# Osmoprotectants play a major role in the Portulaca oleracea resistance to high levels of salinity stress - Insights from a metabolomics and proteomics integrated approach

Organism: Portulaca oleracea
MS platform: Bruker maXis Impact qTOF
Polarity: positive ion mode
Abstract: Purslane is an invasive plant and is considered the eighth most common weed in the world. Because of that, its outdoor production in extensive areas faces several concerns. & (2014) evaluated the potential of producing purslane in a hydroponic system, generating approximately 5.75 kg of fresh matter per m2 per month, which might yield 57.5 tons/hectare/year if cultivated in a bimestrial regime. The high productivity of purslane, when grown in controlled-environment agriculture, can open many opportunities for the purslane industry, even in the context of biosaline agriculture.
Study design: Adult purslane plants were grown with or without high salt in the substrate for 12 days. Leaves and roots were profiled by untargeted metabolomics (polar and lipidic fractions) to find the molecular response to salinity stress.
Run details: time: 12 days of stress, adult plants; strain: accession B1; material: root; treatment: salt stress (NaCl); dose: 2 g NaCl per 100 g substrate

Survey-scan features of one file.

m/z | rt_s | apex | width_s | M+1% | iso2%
789.594 | 785 | 2.0e3 | 8 | - | -
680.635 | 787 | 2.1e3 | 36 | 62 | -
702.568 | 791 | 2.1e3 | 49 | - | -
471.796 | 797 | 2.3e3 | 3 | - | -
685.591 | 798 | 2.0e3 | 58 | - | -
1521.976 | 809 | 1.8e3 | 3 | - | -
675.549 | 816 | 7.6e3 | 15 | - | -
897.694 | 818 | 1.7e3 | 15 | 64 | -
914.672 | 818 | 2.2e3 | 13 | - | -
913.669 | 821 | 3.5e3 | 12 | - | -
892.739 | 821 | 3.7e3 | 13 | 69 | 32
453.785 | 822 | 2.6e3 | 3 | - | -
531.853 | 822 | 1.8e3 | 3 | - | -
409.384 | 822 | 5.7e3 | 13 | 43 | 14
471.795 | 822 | 4.5e3 | 2 | - | -
379.014 | 822 | 2.4e3 | 2 | - | -
489.807 | 822 | 2.3e3 | 3 | - | -
513.842 | 822 | 2.0e3 | 3 | - | -
350.982 | 822 | 1.7e3 | 3 | - | -
1221.989 | 823 | 3.4e3 | 6 | 27 | -
659.574 | 824 | 4.8e3 | 15 | - | -
676.552 | 824 | 3.6e3 | 15 | 52 | -
660.579 | 824 | 3.5e3 | 14 | - | -
306.142 | 828 | 2.0e3 | 277 | - | -
419.317 | 832 | 1.9e3 | 35 | - | -
503.480 | 839 | 1.9e3 | 12 | - | -
654.619 | 840 | 3.8e3 | 15 | 49 | -
812.656 | 841 | 2.7e3 | 13 | 60 | -
498.525 | 842 | 4.0e3 | 14 | 48 | -
748.630 | 858 | 2.0e3 | 14 | - | -
727.701 | 859 | 2.1e3 | 8 | - | -
727.579 | 859 | 2.2e3 | 14 | 42 | -
747.627 | 860 | 3.0e3 | 14 | - | -
726.698 | 860 | 2.7e3 | 14 | - | -
731.653 | 860 | 2.7e3 | 12 | - | -
891.673 | 865 | 1.7e3 | 12 | - | -
889.669 | 867 | 4.4e3 | 13 | - | -
890.672 | 870 | 2.5e3 | 13 | - | -
868.740 | 873 | 5.9e3 | 12 | 65 | 36
873.695 | 873 | 2.5e3 | 13 | 67 | -
